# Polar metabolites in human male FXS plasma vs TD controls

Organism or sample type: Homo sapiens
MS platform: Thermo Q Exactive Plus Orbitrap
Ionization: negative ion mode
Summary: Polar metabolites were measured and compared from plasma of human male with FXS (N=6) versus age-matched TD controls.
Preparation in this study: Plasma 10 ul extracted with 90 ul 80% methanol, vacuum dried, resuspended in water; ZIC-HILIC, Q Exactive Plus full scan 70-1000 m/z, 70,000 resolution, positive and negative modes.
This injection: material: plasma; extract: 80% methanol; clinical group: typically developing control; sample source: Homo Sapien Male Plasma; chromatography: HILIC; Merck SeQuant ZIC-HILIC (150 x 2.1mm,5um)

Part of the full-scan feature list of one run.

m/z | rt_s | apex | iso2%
238.077 | 118 | 3.9e6 | -
391.286 | 118 | 9.7e5 | -
199.170 | 119 | 1.9e6 | -
254.623 | 119 | 1.0e6 | -
481.354 | 119 | 9.3e5 | -
413.201 | 119 | 7.9e5 | -
131.035 | 120 | 1.6e6 | -
243.033 | 120 | 1.0e6 | -
213.022 | 120 | 9.8e5 | -
255.631 | 122 | 9.7e5 | -
179.071 | 123 | 1.8e6 | -
185.118 | 123 | 1.2e6 | -
193.123 | 123 | 9.4e5 | -
171.138 | 123 | 8.5e5 | -
157.122 | 126 | 1.5e6 | -
169.123 | 126 | 1.4e6 | -
500.279 | 126 | 1.8e6 | -
245.049 | 126 | 1.6e6 | -
524.279 | 126 | 7.4e5 | -
165.091 | 128 | 4.0e6 | -
478.295 | 128 | 1.1e6 | -
584.358 | 128 | 5.0e6 | 6
437.268 | 129 | 1.9e6 | 5
476.279 | 129 | 4.1e6 | -
224.061 | 129 | 3.9e6 | -
604.326 | 129 | 2.1e6 | -
215.001 | 130 | 5.3e6 | 5
582.342 | 130 | 3.6e6 | -
143.107 | 130 | 2.2e6 | -
131.035 | 130 | 1.3e6 | -
580.326 | 131 | 1.4e7 | -
433.236 | 131 | 5.6e6 | -
435.252 | 131 | 2.9e6 | -
459.252 | 131 | 1.1e6 | -
518.326 | 131 | 8.8e5 | -
494.326 | 132 | 1.3e6 | 6
556.326 | 133 | 2.1e7 | 6
409.236 | 133 | 8.9e6 | 3
134.046 | 133 | 4.5e6 | -
155.107 | 133 | 2.1e6 | -
311.223 | 133 | 3.1e6 | 2
187.006 | 135 | 5.5e6 | 5
233.012 | 135 | 8.0e5 | -
153.018 | 136 | 3.6e6 | -
246.075 | 136 | 7.5e5 | -
448.307 | 139 | 7.3e6 | 5
391.286 | 139 | 1.3e6 | 4
131.035 | 140 | 1.1e6 | -
141.091 | 140 | 8.9e5 | -
263.628 | 143 | 1.4e6 | -
285.126 | 143 | 1.0e6 | -
129.055 | 145 | 1.8e7 | -
112.984 | 145 | 1.9e6 | -
115.075 | 145 | 1.3e6 | -
267.124 | 145 | 4.1e6 | 2
464.302 | 145 | 1.9e6 | 5
203.001 | 146 | 1.6e6 | -
213.963 | 146 | 1.5e6 | -
218.996 | 147 | 5.3e6 | 4
172.991 | 150 | 2.2e7 | 5
116.906 | 150 | 1.4e7 | 99
120.900 | 150 | 4.9e6 | -
160.896 | 150 | 3.8e6 | -
162.893 | 150 | 3.8e6 | 38
137.023 | 150 | 1.2e6 | -
93.033 | 152 | 1.6e6 | -
135.044 | 152 | 9.3e5 | -
89.023 | 153 | 1.4e6 | -
134.046 | 156 | 5.0e6 | -
180.033 | 156 | 1.0e6 | -
172.957 | 159 | 3.7e6 | -
83.024 | 163 | 4.4e6 | -
109.039 | 163 | 3.7e6 | -
145.051 | 163 | 3.6e6 | 4
91.021 | 163 | 3.5e6 | -
91.029 | 163 | 2.4e6 | -
131.035 | 163 | 2.0e6 | -
134.035 | 163 | 1.7e6 | -
92.024 | 163 | 1.6e6 | -
122.035 | 163 | 1.3e6 | -
82.040 | 163 | 1.1e6 | -
186.078 | 163 | 1.1e6 | -
124.050 | 163 | 9.0e5 | -
175.062 | 163 | 8.2e5 | -
108.019 | 163 | 8.0e5 | -
110.035 | 163 | 7.8e5 | -
99.019 | 163 | 7.7e5 | -
173.986 | 165 | 1.0e6 | -
179.057 | 169 | 3.1e6 | 2
188.986 | 170 | 1.1e7 | 5
115.039 | 170 | 1.5e6 | -
217.017 | 172 | 8.6e5 | -
116.927 | 172 | 7.6e5 | -
134.046 | 175 | 4.6e6 | -
178.050 | 182 | 2.0e6 | -
245.031 | 182 | 1.6e6 | -
134.046 | 185 | 4.4e6 | -
135.011 | 185 | 1.4e6 | -
179.057 | 185 | 8.3e5 | -
134.046 | 189 | 4.4e6 | -
